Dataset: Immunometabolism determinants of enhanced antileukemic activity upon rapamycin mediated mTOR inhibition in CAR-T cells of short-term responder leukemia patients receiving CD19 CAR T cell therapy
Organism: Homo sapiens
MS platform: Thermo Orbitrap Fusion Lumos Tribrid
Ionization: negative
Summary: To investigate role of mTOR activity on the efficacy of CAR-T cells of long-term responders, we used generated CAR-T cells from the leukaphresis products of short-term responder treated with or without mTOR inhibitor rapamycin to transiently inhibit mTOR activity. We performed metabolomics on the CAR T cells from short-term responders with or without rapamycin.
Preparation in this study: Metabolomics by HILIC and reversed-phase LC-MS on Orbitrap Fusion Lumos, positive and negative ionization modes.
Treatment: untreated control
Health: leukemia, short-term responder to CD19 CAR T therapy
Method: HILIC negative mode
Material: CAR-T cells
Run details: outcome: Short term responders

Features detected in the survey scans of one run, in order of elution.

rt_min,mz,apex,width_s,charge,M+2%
10.76,197.994,6.2e4,6,-,-
10.76,191.067,5.7e4,5,-,-
10.76,159.030,4.8e4,7,-,-
10.77,280.997,1.0e5,5,-,-
10.77,324.048,4.7e4,4,-,-
10.78,143.991,5.0e5,4,1,-
10.78,87.009,4.3e5,5,1,-
10.78,75.009,2.6e5,7,-,-
10.78,115.040,1.7e5,8,1,-
10.78,116.973,1.5e5,5,-,-
10.78,120.017,5.3e4,6,-,-
10.78,201.020,4.6e4,5,-,-
10.79,551.033,4.2e5,5,1,-
10.79,291.007,3.1e5,6,-,-
10.79,373.011,2.4e5,5,1,-
10.79,633.036,2.2e5,4,1,-
10.79,156.991,1.9e5,91,-,-
10.79,254.961,1.6e5,6,-,-
10.79,323.044,1.1e5,5,-,-
10.79,129.019,9.6e4,5,-,-
10.79,222.030,9.2e4,5,-,-
10.79,715.039,8.7e4,5,1,-
10.79,76.970,5.7e4,6,-,-
10.79,619.020,5.1e4,4,-,-
10.79,233.924,4.6e4,6,-,-
10.79,310.902,4.5e4,4,-,-
10.80,154.947,1.5e5,6,-,-
10.80,455.014,1.3e5,5,1,-
10.80,537.017,9.7e4,4,-,-
10.80,314.928,6.8e4,4,-,-
10.80,129.976,6.4e4,5,-,-
10.80,358.946,6.2e4,4,-,-
10.80,440.949,5.6e4,4,-,-
10.80,362.982,5.5e4,5,-,-
10.80,154.996,5.4e4,5,-,-
10.80,278.997,5.2e4,5,-,-
10.80,292.891,4.9e4,5,-,-
10.80,522.952,4.8e4,3,-,-
10.80,299.006,4.5e4,7,-,-
10.80,197.963,4.2e4,6,-,-
